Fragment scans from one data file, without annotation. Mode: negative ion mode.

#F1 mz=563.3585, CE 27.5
strong (>30%): 59.0125
medium (5-30%): 503.3376 563.3585

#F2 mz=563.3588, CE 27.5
strong (>30%): 59.0125
medium (5-30%): 563.3584
weak (<5%): 503.3378

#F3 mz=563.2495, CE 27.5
strong (>30%): 134.0363 160.0156 175.0392 193.0499 563.2492
medium (5-30%): 59.0125 132.0206 153.0912 176.0427
weak (<5%): 71.0125 149.0600 161.0190

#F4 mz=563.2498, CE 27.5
strong (>30%): 160.0157 175.0392 193.0500 563.2501
medium (5-30%): 59.0125 71.0126 132.0207 134.0363 161.0190 176.0426
weak (<5%): 153.0912

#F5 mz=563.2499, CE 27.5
strong (>30%): 134.0363 160.0157 175.0392 193.0499 563.2490
medium (5-30%): 59.0125 71.0125 132.0206 161.0191
weak (<5%): 153.0911 176.0426

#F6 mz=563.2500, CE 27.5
strong (>30%): 160.0157 175.0392 563.2498
medium (5-30%): 59.0125 71.0126 132.0206 134.0363 176.0427 193.0499
weak (<5%): 161.0190 338.0752

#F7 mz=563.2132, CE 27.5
strong (>30%): 59.0125 61.9870 160.0155 175.0392 340.1315 355.1548
medium (5-30%): 71.0125 73.0282 75.0076 85.0282 89.0231 93.0333 101.0233 113.0231 125.0233 134.0365 135.0444 137.0236 145.0286 169.0133 174.0314 191.0555 193.0502 253.1808 341.1370 356.1592 382.0829 400.0955

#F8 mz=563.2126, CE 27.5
strong (>30%): 175.0391
medium (5-30%): 59.0125 174.0314 176.0426 243.1237
weak (<5%): 131.0492 387.1657

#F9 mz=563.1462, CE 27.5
strong (>30%): 59.0125 89.0231 117.0182
medium (5-30%): 71.0125 72.9918 133.0133 135.0289 161.0084 221.0294
weak (<5%): 69.8969 99.0075 327.0872

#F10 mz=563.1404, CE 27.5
strong (>30%): 135.0289 327.0872
medium (5-30%): 75.0074 93.0333 115.0024 119.0491 143.0492 163.0392 175.0241 211.0759 237.0921 265.0868 283.0977 309.0766 328.0906 445.1135 563.1401
weak (<5%): 71.0125

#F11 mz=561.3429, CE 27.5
strong (>30%): 59.0125
medium (5-30%): 501.3222

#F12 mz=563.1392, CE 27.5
strong (>30%): 135.0289
medium (5-30%): 75.0074 96.9589 119.0491 163.0391 327.0874 563.1409
weak (<5%): 89.0232 175.0240

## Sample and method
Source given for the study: Carya illinoinensis
MS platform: Q Exactive
Dataset: Reference metabolome of Carya illinoinensis, several tissues, redundant spectra removed
